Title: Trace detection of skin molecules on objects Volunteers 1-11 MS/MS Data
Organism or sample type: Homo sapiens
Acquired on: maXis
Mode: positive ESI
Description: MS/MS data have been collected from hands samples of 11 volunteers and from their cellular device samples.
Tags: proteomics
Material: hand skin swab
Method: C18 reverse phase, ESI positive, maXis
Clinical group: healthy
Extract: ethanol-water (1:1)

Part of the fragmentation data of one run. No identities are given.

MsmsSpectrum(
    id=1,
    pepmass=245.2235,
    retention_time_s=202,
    peak_list=[(86.094, 3), (109.060, 3), (109.104, 3), (127.115, 3), (130.069, 3), (141.911, 3), (153.169, 3), (156.136, 3), (178.118, 6), (184.096, 3), (184.170, 100), (185.172, 11), (186.020, 3), (198.135, 3), (205.131, 20), (206.135, 5), (216.045, 3), (245.223, 58)]
)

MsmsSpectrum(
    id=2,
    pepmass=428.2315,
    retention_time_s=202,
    peak_list=[(86.100, 6), (89.059, 7), (133.085, 13), (145.049, 5), (155.101, 7), (177.113, 11), (188.100, 6), (199.125, 6), (206.935, 6), (212.131, 6), (221.141, 5), (243.153, 5), (275.125, 5), (340.218, 6), (356.235, 6), (425.704, 8), (426.210, 8), (428.228, 100)]
)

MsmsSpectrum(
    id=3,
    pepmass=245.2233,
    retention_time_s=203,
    peak_list=[(127.110, 6), (129.019, 4), (135.054, 3), (143.072, 3), (156.140, 3), (156.896, 3), (178.119, 3), (178.228, 3), (179.132, 3), (179.953, 3), (180.947, 3), (184.170, 100), (185.173, 10), (185.919, 3), (204.095, 3), (205.131, 23), (206.141, 3), (245.224, 45)]
)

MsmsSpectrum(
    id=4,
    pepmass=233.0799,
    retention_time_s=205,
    peak_list=[(128.063, 5), (129.075, 4), (169.079, 4), (171.116, 3), (173.096, 3), (186.182, 4), (187.022, 6), (210.876, 1), (214.906, 6), (221.096, 6), (225.056, 5), (233.078, 100)]
)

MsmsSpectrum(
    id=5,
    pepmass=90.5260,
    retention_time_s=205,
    peak_list=[(79.024, 54), (79.083, 14), (85.514, 38), (85.585, 16), (88.023, 100), (88.523, 31), (90.529, 41)]
)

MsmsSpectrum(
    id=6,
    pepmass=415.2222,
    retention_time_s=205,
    peak_list=[(99.043, 21), (143.113, 16), (153.056, 17), (160.096, 19), (164.092, 17), (231.033, 18), (233.079, 100), (234.079, 48), (247.101, 19), (265.133, 19), (272.112, 21), (312.181, 18), (313.138, 19), (324.949, 17), (369.824, 21), (374.751, 22), (400.167, 21), (413.175, 21)]
)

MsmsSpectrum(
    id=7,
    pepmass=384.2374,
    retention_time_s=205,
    peak_list=[(112.073, 9), (123.058, 11), (126.090, 9), (178.116, 25), (179.124, 12), (184.152, 12), (205.132, 100), (223.136, 10), (224.034, 9), (228.185, 10), (241.163, 11), (243.111, 10), (248.093, 13), (323.270, 10), (349.191, 10), (350.668, 13), (365.860, 12), (384.235, 30)]
)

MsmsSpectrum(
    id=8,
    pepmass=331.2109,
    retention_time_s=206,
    peak_list=[(97.062, 19), (133.131, 23), (137.056, 17), (156.113, 17), (159.013, 26), (161.102, 20), (170.115, 20), (183.083, 21), (186.082, 17), (189.100, 18), (204.078, 18), (210.985, 16), (217.085, 17), (245.145, 17), (302.091, 21), (329.146, 22), (329.191, 19), (331.208, 100)]
)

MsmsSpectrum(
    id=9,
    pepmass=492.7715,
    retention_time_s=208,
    peak_list=[(86.096, 35), (129.100, 16), (132.102, 100), (133.087, 24), (137.094, 15), (170.105, 15), (188.100, 16), (193.048, 24), (254.134, 15), (335.200, 16), (342.217, 17), (373.989, 17), (430.480, 19), (432.219, 16), (452.751, 16), (473.033, 15), (481.222, 21), (491.266, 49)]
)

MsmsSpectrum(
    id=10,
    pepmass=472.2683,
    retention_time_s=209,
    peak_list=[(89.057, 27), (117.090, 25), (133.087, 42), (134.088, 25), (155.100, 33), (164.102, 34), (177.111, 100), (199.124, 64), (221.130, 40), (249.040, 26), (281.146, 25), (349.693, 31), (373.140, 24), (439.740, 28), (447.738, 27), (451.284, 25), (455.252, 25), (455.460, 31)]
)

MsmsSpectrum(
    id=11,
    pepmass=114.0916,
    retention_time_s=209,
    peak_list=[(103.039, 35), (104.067, 35), (114.089, 100)]
)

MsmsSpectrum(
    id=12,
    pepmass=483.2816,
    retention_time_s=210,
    peak_list=[(89.063, 43), (102.066, 52), (120.078, 46), (133.086, 69), (144.083, 50), (149.135, 47), (155.108, 43), (166.095, 44), (187.065, 46), (188.105, 100), (210.126, 56), (217.069, 45), (285.078, 47), (299.143, 49), (348.196, 45), (438.295, 64), (470.135, 45), (480.746, 44)]
)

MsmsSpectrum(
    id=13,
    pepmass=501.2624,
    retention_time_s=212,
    peak_list=[(89.060, 38), (110.068, 34), (124.088, 36), (132.101, 30), (133.086, 49), (137.061, 35), (148.075, 39), (178.058, 30), (211.026, 30), (255.144, 30), (264.159, 39), (298.173, 36), (337.147, 32), (433.133, 38), (469.251, 29), (472.557, 30), (498.601, 30), (501.257, 100)]
)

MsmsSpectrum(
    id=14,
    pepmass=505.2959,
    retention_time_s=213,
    peak_list=[(87.043, 47), (89.060, 100), (117.097, 48), (133.085, 72), (144.079, 60), (145.081, 48), (178.117, 50), (210.122, 54), (240.151, 50), (270.088, 64), (286.123, 48), (322.091, 48), (392.206, 55), (429.704, 71), (461.784, 56), (501.763, 53), (502.234, 51), (503.301, 70)]
)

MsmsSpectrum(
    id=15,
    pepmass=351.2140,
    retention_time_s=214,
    peak_list=[(82.022, 34), (84.050, 35), (103.071, 43), (168.083, 35), (231.126, 39), (235.089, 52), (250.024, 35), (267.138, 38), (274.133, 37), (277.224, 41), (281.149, 35), (293.183, 41), (294.199, 36), (296.184, 36), (306.124, 44), (347.064, 40), (349.098, 52), (351.212, 100)]
)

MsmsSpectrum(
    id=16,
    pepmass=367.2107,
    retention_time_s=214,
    peak_list=[(99.118, 42), (103.059, 62), (113.019, 58), (165.061, 45), (167.070, 63), (183.064, 52), (251.097, 46), (251.118, 41), (304.137, 42), (305.095, 42), (319.185, 44), (327.204, 53), (345.680, 44), (348.121, 45), (364.857, 56), (365.197, 99), (365.246, 45), (367.213, 100)]
)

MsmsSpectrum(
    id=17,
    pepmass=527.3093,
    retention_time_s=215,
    peak_list=[(89.059, 100), (122.069, 34), (131.904, 27), (175.103, 40), (194.055, 26), (220.074, 26), (233.066, 28), (284.993, 32), (312.079, 27), (318.737, 32), (322.984, 28), (409.124, 32), (409.217, 36), (410.046, 31), (454.695, 30), (483.296, 29), (485.134, 28), (499.675, 33)]
)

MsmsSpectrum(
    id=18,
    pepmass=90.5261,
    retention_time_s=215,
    peak_list=[(78.892, 38), (79.061, 39), (79.183, 29), (88.023, 100)]
)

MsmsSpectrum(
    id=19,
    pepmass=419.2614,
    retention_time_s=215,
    peak_list=[(124.079, 39), (155.103, 21), (161.066, 23), (188.040, 25), (205.127, 21), (206.114, 25), (210.939, 21), (243.159, 27), (249.145, 21), (257.076, 26), (297.044, 20), (314.215, 21), (319.160, 22), (320.081, 21), (341.183, 23), (394.115, 25), (417.197, 40), (419.261, 100)]
)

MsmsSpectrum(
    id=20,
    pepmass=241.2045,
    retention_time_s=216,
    peak_list=[(97.099, 4), (110.973, 3), (123.114, 5), (124.121, 4), (124.139, 3), (134.939, 2), (140.146, 4), (141.149, 2), (167.068, 3), (174.972, 3), (179.111, 2), (185.120, 2), (187.084, 4), (213.925, 3), (221.093, 3), (230.081, 3), (234.196, 2), (241.203, 100)]
)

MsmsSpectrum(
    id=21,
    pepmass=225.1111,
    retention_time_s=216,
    peak_list=[(119.953, 17), (125.096, 30), (127.066, 15), (127.119, 20), (136.043, 15), (160.976, 14), (163.062, 16), (175.986, 29), (181.078, 16), (185.120, 24), (198.152, 17), (203.067, 18), (207.072, 15), (225.112, 100)]
)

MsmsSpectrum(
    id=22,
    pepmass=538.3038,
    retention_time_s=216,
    peak_list=[(89.068, 54), (102.063, 100), (133.086, 91), (166.090, 58), (168.989, 54), (199.122, 90), (243.150, 64), (257.041, 58), (288.111, 56), (339.170, 58), (428.267, 58), (442.496, 53), (480.192, 61), (483.589, 59), (522.888, 58), (535.291, 98), (535.786, 57), (536.202, 59)]
)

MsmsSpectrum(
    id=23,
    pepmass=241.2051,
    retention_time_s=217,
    peak_list=[(82.075, 4), (84.080, 4), (97.991, 3), (101.060, 4), (105.082, 4), (123.118, 10), (140.139, 7), (141.131, 5), (150.101, 4), (158.049, 4), (193.117, 4), (195.090, 4), (201.060, 4), (217.043, 3), (219.085, 5), (220.095, 4), (229.093, 5), (241.203, 100)]
)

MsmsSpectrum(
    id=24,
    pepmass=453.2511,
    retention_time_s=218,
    peak_list=[(89.059, 28), (197.109, 30), (199.108, 28), (208.144, 30), (237.155, 30), (245.905, 28), (249.009, 29), (250.134, 34), (251.053, 29), (261.046, 33), (268.163, 28), (378.089, 31), (418.096, 29), (426.495, 31), (440.341, 29), (450.971, 29), (451.226, 41), (451.266, 100)]
)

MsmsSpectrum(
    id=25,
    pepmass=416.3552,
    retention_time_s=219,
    peak_list=[(114.093, 6), (147.022, 6), (167.027, 5), (203.144, 5), (209.083, 5), (233.111, 5), (237.039, 6), (240.114, 5), (285.205, 7), (286.126, 6), (310.097, 5), (324.110, 6), (339.082, 6), (345.166, 6), (366.736, 6), (372.698, 5), (401.205, 7), (416.350, 100)]
)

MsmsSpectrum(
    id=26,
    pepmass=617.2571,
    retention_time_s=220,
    peak_list=[(107.945, 14), (132.987, 13), (222.168, 13), (233.133, 14), (265.101, 16), (285.088, 14), (293.139, 15), (307.124, 16), (309.233, 15), (322.202, 17), (350.858, 14), (368.204, 15), (465.193, 14), (573.217, 13), (582.360, 15), (602.275, 15), (605.329, 17), (617.254, 100)]
)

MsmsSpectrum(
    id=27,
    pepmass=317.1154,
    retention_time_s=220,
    peak_list=[(107.049, 100), (142.077, 41), (159.004, 41), (176.034, 43), (182.994, 36), (191.088, 37), (195.082, 41), (212.925, 38), (215.163, 41), (241.076, 41), (251.990, 39), (255.125, 49), (260.100, 38), (283.170, 39), (285.165, 40), (291.045, 37), (292.034, 44), (317.118, 82)]
)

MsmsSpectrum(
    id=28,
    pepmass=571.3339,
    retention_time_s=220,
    peak_list=[(133.085, 100), (166.083, 47), (201.100, 51), (210.112, 89), (221.139, 65), (317.110, 49), (319.174, 44), (514.495, 46), (515.701, 47), (519.755, 49), (527.328, 49), (547.619, 54), (554.970, 57), (566.536, 51), (568.650, 56), (569.315, 57), (569.784, 54), (571.330, 75)]
)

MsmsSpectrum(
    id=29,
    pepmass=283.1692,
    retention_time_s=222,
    peak_list=[(87.081, 53), (107.048, 100), (121.063, 33), (121.107, 47), (133.063, 33), (147.080, 38), (150.086, 35), (153.069, 39), (201.125, 31), (205.088, 43), (219.070, 39), (225.152, 29), (226.045, 33), (242.109, 32), (244.088, 53), (245.937, 47), (266.102, 40), (281.162, 36)]
)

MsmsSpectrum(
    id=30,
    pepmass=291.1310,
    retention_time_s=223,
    peak_list=[(137.024, 8), (147.063, 7), (158.966, 9), (162.068, 8), (171.137, 10), (178.080, 7), (191.097, 8), (195.093, 7), (217.163, 7), (226.078, 8), (238.066, 8), (247.078, 10), (261.077, 10), (262.094, 9), (269.096, 7), (271.138, 11), (289.216, 8), (291.129, 100)]
)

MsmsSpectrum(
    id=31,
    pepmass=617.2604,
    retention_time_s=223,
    peak_list=[(87.060, 7), (89.060, 8), (103.075, 7), (166.089, 7), (169.136, 7), (173.078, 8), (219.025, 9), (243.044, 8), (300.107, 8), (321.092, 8), (343.996, 8), (399.153, 9), (527.278, 7), (528.790, 9), (574.332, 7), (582.679, 7), (614.815, 9), (617.258, 100)]
)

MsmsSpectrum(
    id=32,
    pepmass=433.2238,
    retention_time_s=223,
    peak_list=[(89.063, 44), (107.046, 51), (180.086, 47), (188.111, 45), (189.130, 42), (209.089, 51), (214.135, 44), (273.077, 43), (279.032, 45), (293.216, 72), (302.136, 46), (307.166, 91), (335.171, 43), (389.266, 50), (400.127, 44), (429.878, 46), (431.221, 100), (433.226, 43)]
)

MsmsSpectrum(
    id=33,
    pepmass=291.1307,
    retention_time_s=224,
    peak_list=[(99.047, 14), (111.076, 10), (165.128, 12), (173.887, 14), (175.043, 15), (184.042, 11), (195.068, 13), (199.029, 11), (227.105, 14), (247.133, 10), (251.119, 12), (253.999, 17), (257.159, 11), (263.087, 12), (275.094, 17), (282.124, 11), (285.158, 11), (291.128, 100)]
)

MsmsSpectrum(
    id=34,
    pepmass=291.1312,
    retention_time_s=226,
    peak_list=[(99.936, 12), (103.057, 15), (135.110, 11), (165.103, 11), (166.083, 12), (181.057, 10), (183.031, 11), (227.087, 16), (227.186, 15), (245.136, 14), (255.156, 13), (261.088, 13), (262.119, 18), (264.104, 12), (268.724, 10), (284.202, 14), (289.203, 11), (291.131, 100)]
)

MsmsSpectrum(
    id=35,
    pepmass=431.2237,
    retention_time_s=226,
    peak_list=[(89.066, 27), (105.076, 28), (131.072, 31), (133.091, 52), (144.071, 29), (146.091, 28), (155.096, 31), (174.055, 28), (178.117, 32), (224.097, 31), (236.935, 25), (254.135, 30), (345.189, 26), (359.144, 27), (384.166, 28), (405.817, 30), (429.248, 27), (431.229, 100)]
)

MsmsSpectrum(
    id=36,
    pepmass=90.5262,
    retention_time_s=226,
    peak_list=[(79.016, 44), (88.022, 100)]
)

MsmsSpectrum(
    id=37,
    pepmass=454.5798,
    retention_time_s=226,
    peak_list=[(81.033, 90), (89.055, 62), (122.043, 79), (158.092, 82), (185.134, 63), (210.108, 79), (217.114, 76), (221.132, 66), (233.087, 80), (250.100, 63), (277.112, 70), (281.126, 63), (302.171, 65), (317.220, 68), (362.699, 100), (419.264, 68), (423.904, 72), (452.921, 90)]
)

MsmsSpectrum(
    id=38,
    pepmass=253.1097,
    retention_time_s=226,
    peak_list=[(101.096, 25), (125.105, 21), (153.032, 19), (154.020, 19), (154.119, 17), (165.051, 20), (170.048, 100), (172.042, 20), (172.085, 26), (177.108, 31), (184.151, 44), (195.046, 16), (196.108, 19), (215.035, 20), (217.120, 19), (218.079, 18), (237.149, 18), (237.233, 19)]
)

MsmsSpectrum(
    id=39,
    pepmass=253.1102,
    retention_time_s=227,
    peak_list=[(85.103, 44), (101.096, 59), (147.935, 40), (151.109, 43), (159.159, 41), (163.883, 49), (167.125, 44), (167.148, 37), (170.046, 100), (177.097, 42), (184.169, 50), (195.043, 35), (207.069, 43), (209.149, 40), (216.941, 50), (235.135, 50), (235.181, 41), (253.112, 65)]
)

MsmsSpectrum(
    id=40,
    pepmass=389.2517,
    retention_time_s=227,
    peak_list=[(131.049, 11), (149.026, 11), (171.099, 17), (190.119, 15), (193.075, 15), (196.797, 13), (211.075, 12), (245.139, 21), (290.174, 12), (301.120, 12), (318.155, 13), (337.122, 12), (342.320, 14), (368.720, 12), (373.188, 15), (387.253, 13), (387.703, 13), (389.252, 100)]
)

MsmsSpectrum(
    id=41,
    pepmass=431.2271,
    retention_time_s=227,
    peak_list=[(89.061, 32), (102.066, 16), (155.093, 18), (159.089, 19), (165.090, 16), (166.088, 23), (173.083, 15), (176.087, 18), (177.115, 17), (181.051, 15), (196.091, 16), (224.111, 16), (245.070, 18), (295.087, 17), (379.215, 16), (429.210, 20), (429.307, 18), (431.222, 100)]
)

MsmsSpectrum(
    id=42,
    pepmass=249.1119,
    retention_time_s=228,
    peak_list=[(119.082, 26), (130.912, 46), (136.078, 46), (149.057, 38), (169.105, 38), (201.089, 43), (208.038, 30), (217.026, 39), (226.964, 38), (232.071, 32), (247.080, 100), (249.108, 66)]
)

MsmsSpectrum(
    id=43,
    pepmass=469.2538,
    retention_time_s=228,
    peak_list=[(88.045, 30), (89.060, 36), (100.055, 35), (133.086, 52), (143.089, 30), (146.090, 30), (219.120, 30), (259.153, 46), (265.145, 38), (276.080, 34), (303.131, 30), (323.184, 56), (334.120, 36), (380.242, 34), (426.890, 33), (466.558, 39), (467.256, 100), (469.251, 92)]
)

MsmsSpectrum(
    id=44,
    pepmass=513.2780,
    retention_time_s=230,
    peak_list=[(97.026, 15), (185.085, 17), (191.061, 18), (221.135, 16), (259.147, 18), (262.078, 16), (293.102, 17), (298.077, 15), (301.151, 18), (354.103, 16), (437.653, 18), (455.167, 16), (493.257, 26), (498.254, 16), (511.271, 23), (511.320, 19), (511.680, 15), (513.274, 100)]
)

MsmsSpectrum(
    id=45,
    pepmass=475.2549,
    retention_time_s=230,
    peak_list=[(124.083, 29), (134.046, 37), (155.110, 38), (178.117, 30), (203.085, 31), (220.122, 31), (276.146, 34), (320.216, 29), (348.144, 29), (361.163, 33), (366.138, 32), (403.217, 33), (415.108, 39), (416.219, 31), (446.838, 30), (455.260, 37), (466.678, 30), (475.253, 100)]
)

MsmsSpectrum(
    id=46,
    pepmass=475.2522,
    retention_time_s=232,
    peak_list=[(112.084, 19), (155.098, 22), (162.070, 19), (177.131, 19), (210.088, 23), (216.107, 19), (245.151, 19), (275.195, 20), (280.149, 22), (284.048, 22), (357.149, 20), (376.231, 19), (428.053, 21), (438.173, 23), (450.110, 22), (465.742, 23), (473.213, 29), (475.251, 100)]
)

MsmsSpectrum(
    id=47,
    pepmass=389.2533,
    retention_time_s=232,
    peak_list=[(87.043, 10), (107.090, 10), (134.042, 11), (144.073, 10), (171.098, 11), (199.173, 11), (221.082, 10), (227.078, 10), (286.197, 12), (289.027, 11), (311.012, 11), (319.061, 12), (324.921, 10), (331.833, 12), (336.257, 10), (353.250, 12), (354.262, 40), (389.252, 100)]
)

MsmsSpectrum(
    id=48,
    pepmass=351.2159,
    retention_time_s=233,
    peak_list=[(87.051, 8), (123.078, 8), (127.068, 6), (136.087, 10), (188.065, 8), (207.107, 8), (233.121, 8), (245.145, 7), (247.161, 8), (255.170, 8), (270.082, 8), (278.216, 6), (291.158, 9), (316.172, 7), (339.086, 6), (345.248, 6), (349.194, 10), (351.216, 100)]
)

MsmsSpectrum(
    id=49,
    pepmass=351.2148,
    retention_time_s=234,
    peak_list=[(93.067, 8), (123.078, 11), (137.985, 9), (165.064, 9), (170.129, 8), (222.142, 9), (223.094, 8), (229.190, 10), (251.873, 8), (265.114, 9), (293.177, 10), (294.179, 10), (333.179, 10), (333.204, 8), (335.120, 10), (335.364, 9), (349.190, 13), (351.213, 100)]
)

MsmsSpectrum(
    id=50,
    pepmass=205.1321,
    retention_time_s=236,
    peak_list=[(110.686, 18), (115.688, 3), (147.087, 5), (148.366, 3), (184.517, 19), (205.131, 100)]
)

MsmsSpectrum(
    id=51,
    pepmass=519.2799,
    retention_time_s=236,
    peak_list=[(87.043, 38), (89.059, 38), (133.095, 36), (166.093, 45), (167.076, 44), (175.093, 40), (188.106, 42), (210.048, 41), (229.147, 38), (269.109, 39), (333.139, 48), (348.263, 36), (396.143, 39), (432.397, 40), (499.498, 40), (503.775, 42), (517.277, 37), (519.279, 100)]
)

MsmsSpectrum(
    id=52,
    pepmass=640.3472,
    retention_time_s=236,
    peak_list=[(136.074, 85), (163.092, 63), (181.095, 72), (198.144, 62), (328.123, 65), (333.171, 67), (344.701, 67), (351.682, 67), (361.173, 67), (429.231, 65), (549.809, 66), (559.228, 67), (583.270, 62), (587.307, 61), (601.665, 73), (631.702, 64), (637.249, 100), (640.342, 64)]
)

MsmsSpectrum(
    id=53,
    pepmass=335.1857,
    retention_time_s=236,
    peak_list=[(109.062, 74), (120.078, 69), (133.067, 76), (133.085, 66), (145.042, 83), (161.016, 66), (163.039, 69), (176.071, 91), (181.081, 88), (223.817, 98), (242.115, 69), (246.130, 79), (259.897, 78), (265.145, 84), (277.151, 100), (280.156, 71), (290.069, 93), (306.125, 78)]
)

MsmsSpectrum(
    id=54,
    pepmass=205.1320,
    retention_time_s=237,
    peak_list=[(98.103, 28), (176.092, 39), (176.988, 45), (178.117, 39), (183.986, 37), (197.104, 38), (205.132, 100)]
)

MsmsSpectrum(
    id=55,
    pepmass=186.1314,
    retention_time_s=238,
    peak_list=[(127.099, 30), (144.000, 28), (145.099, 26), (163.116, 100), (164.114, 36), (168.145, 19), (181.124, 40), (186.133, 24)]
)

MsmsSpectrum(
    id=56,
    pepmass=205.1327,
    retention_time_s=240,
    peak_list=[(107.046, 18), (131.081, 25), (161.009, 26), (171.040, 13), (187.155, 19), (188.071, 16), (203.022, 18), (203.124, 22), (205.132, 100)]
)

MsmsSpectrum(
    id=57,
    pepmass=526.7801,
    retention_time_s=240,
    peak_list=[(161.158, 44), (167.089, 42), (184.012, 38), (186.069, 37), (188.104, 39), (219.153, 100), (240.031, 43), (265.153, 69), (303.129, 38), (307.184, 42), (316.158, 49), (356.292, 43), (444.243, 46), (456.165, 38), (489.829, 51), (507.666, 40), (519.493, 38), (523.608, 39)]
)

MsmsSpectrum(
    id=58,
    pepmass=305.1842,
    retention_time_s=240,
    peak_list=[(107.970, 20), (179.103, 20), (185.150, 26), (189.062, 23), (196.122, 24), (201.049, 19), (204.106, 27), (223.169, 20), (226.102, 29), (229.142, 20), (237.968, 23), (245.150, 100), (245.186, 21), (246.174, 25), (247.158, 19), (248.166, 24), (271.207, 19), (303.207, 22)]
)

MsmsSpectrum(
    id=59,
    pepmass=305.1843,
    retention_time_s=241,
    peak_list=[(80.954, 20), (111.078, 18), (121.100, 26), (147.116, 18), (151.106, 20), (185.155, 19), (186.927, 19), (205.113, 17), (219.158, 17), (244.184, 19), (245.152, 100), (246.043, 17), (246.155, 18), (246.189, 17), (281.082, 19), (293.078, 19), (303.226, 20), (305.184, 33)]
)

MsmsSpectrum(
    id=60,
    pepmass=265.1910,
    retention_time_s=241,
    peak_list=[(95.095, 29), (105.068, 29), (107.083, 31), (107.943, 36), (131.085, 30), (141.095, 29), (153.125, 30), (156.991, 28), (161.127, 44), (168.070, 29), (187.153, 47), (205.128, 29), (209.092, 35), (222.219, 29), (246.193, 32), (248.162, 34), (261.142, 32), (265.190, 100)]
)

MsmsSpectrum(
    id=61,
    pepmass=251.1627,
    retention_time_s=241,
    peak_list=[(136.945, 27), (146.078, 9), (146.110, 20), (151.128, 6), (170.035, 28), (171.103, 7), (172.994, 13), (173.898, 16), (183.085, 27), (193.125, 19), (199.094, 25), (216.946, 28), (226.973, 7), (235.086, 7), (235.178, 30), (251.164, 100)]
)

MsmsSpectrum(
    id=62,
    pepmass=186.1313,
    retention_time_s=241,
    peak_list=[(103.059, 27), (109.097, 16), (119.973, 19), (121.063, 20), (127.093, 17), (136.131, 27), (140.093, 31), (142.999, 18), (143.094, 26), (144.008, 22), (145.108, 29), (158.142, 16), (163.116, 100), (164.112, 25), (169.080, 17), (180.014, 20), (181.121, 22), (186.130, 59)]
)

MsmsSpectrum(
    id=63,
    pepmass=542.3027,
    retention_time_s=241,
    peak_list=[(95.007, 22), (137.056, 21), (144.078, 22), (221.153, 20), (292.905, 24), (295.166, 27), (338.848, 25), (343.185, 25), (379.177, 21), (479.247, 22), (498.494, 54), (499.005, 23), (528.536, 25), (539.282, 30), (539.875, 22), (540.291, 45), (540.550, 26), (542.300, 100)]
)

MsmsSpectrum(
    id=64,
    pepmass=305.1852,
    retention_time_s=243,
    peak_list=[(127.059, 19), (139.007, 29), (178.069, 29), (185.155, 20), (188.141, 19), (192.107, 31), (221.094, 21), (229.057, 19), (231.947, 22), (245.151, 100), (245.815, 17), (246.161, 20), (247.154, 18), (261.190, 23), (263.155, 28), (271.155, 19), (287.207, 16), (295.220, 17)]
)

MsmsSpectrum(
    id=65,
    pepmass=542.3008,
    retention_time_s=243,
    peak_list=[(141.060, 18), (171.105, 17), (185.093, 17), (235.159, 18), (275.132, 16), (278.202, 21), (301.887, 19), (327.122, 17), (362.195, 17), (417.019, 17), (467.254, 18), (484.272, 18), (486.357, 17), (498.494, 20), (528.054, 18), (539.787, 25), (540.301, 23), (542.300, 100)]
)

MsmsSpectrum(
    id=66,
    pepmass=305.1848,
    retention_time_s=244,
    peak_list=[(88.074, 29), (118.074, 25), (125.096, 26), (131.042, 27), (149.064, 31), (150.062, 31), (169.046, 25), (170.071, 32), (199.099, 40), (219.184, 26), (221.114, 28), (235.129, 36), (245.153, 100), (258.104, 25), (260.907, 26), (288.243, 25), (294.131, 31), (298.128, 29)]
)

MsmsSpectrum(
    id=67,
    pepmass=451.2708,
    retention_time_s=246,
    peak_list=[(124.046, 39), (139.050, 32), (199.111, 46), (227.060, 32), (253.090, 31), (289.179, 33), (295.155, 42), (302.184, 35), (311.907, 36), (336.191, 33), (337.005, 34), (339.217, 53), (398.236, 42), (407.264, 37), (438.743, 40), (449.250, 100), (449.284, 40), (449.351, 33)]
)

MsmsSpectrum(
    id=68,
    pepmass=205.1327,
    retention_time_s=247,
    peak_list=[(87.042, 26), (160.044, 12), (179.127, 38), (183.040, 32), (205.129, 100)]
)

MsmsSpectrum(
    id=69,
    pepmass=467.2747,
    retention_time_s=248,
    peak_list=[(107.081, 37), (121.042, 34), (139.053, 62), (187.114, 46), (193.101, 35), (204.109, 33), (223.139, 33), (229.141, 38), (238.084, 32), (251.126, 57), (263.165, 43), (353.250, 35), (415.117, 40), (424.157, 44), (431.249, 36), (451.232, 37), (465.261, 38), (467.272, 100)]
)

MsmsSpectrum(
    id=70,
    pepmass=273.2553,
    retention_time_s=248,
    peak_list=[(122.008, 3), (126.853, 2), (155.139, 2), (182.077, 2), (183.161, 3), (184.077, 3), (188.024, 3), (203.014, 3), (211.896, 2), (212.202, 100), (213.204, 18), (217.075, 3), (220.101, 2), (228.236, 3), (237.131, 2), (255.156, 3), (269.056, 2), (273.254, 62)]
)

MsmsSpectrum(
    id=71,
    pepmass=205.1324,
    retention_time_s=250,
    peak_list=[(143.994, 42), (174.097, 40), (179.116, 41), (182.972, 28), (185.949, 5), (196.127, 24), (198.962, 46), (199.032, 34), (203.073, 33), (205.130, 100)]
)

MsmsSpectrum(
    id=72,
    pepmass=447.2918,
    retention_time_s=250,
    peak_list=[(113.057, 8), (125.060, 7), (125.102, 9), (171.097, 8), (190.846, 9), (249.097, 11), (261.107, 9), (271.138, 8), (275.102, 9), (280.755, 9), (295.169, 10), (296.102, 8), (301.061, 8), (307.908, 10), (436.688, 8), (445.208, 8), (445.265, 13), (447.291, 100)]
)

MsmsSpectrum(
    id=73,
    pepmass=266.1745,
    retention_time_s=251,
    peak_list=[(121.095, 52), (127.115, 82), (129.044, 49), (155.068, 47), (158.104, 56), (173.133, 49), (179.105, 34), (180.129, 62), (203.859, 57), (207.103, 60), (207.138, 45), (209.089, 40), (209.155, 81), (217.052, 40), (218.913, 34), (222.145, 55), (243.951, 100), (257.108, 66)]
)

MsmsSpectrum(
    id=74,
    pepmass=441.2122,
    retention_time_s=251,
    peak_list=[(119.071, 11), (124.086, 11), (149.055, 11), (158.097, 13), (184.109, 10), (187.076, 11), (187.781, 12), (188.065, 11), (224.138, 12), (232.128, 12), (253.115, 11), (261.108, 11), (268.137, 12), (341.242, 12), (383.234, 12), (415.120, 12), (424.087, 11), (441.208, 100)]
)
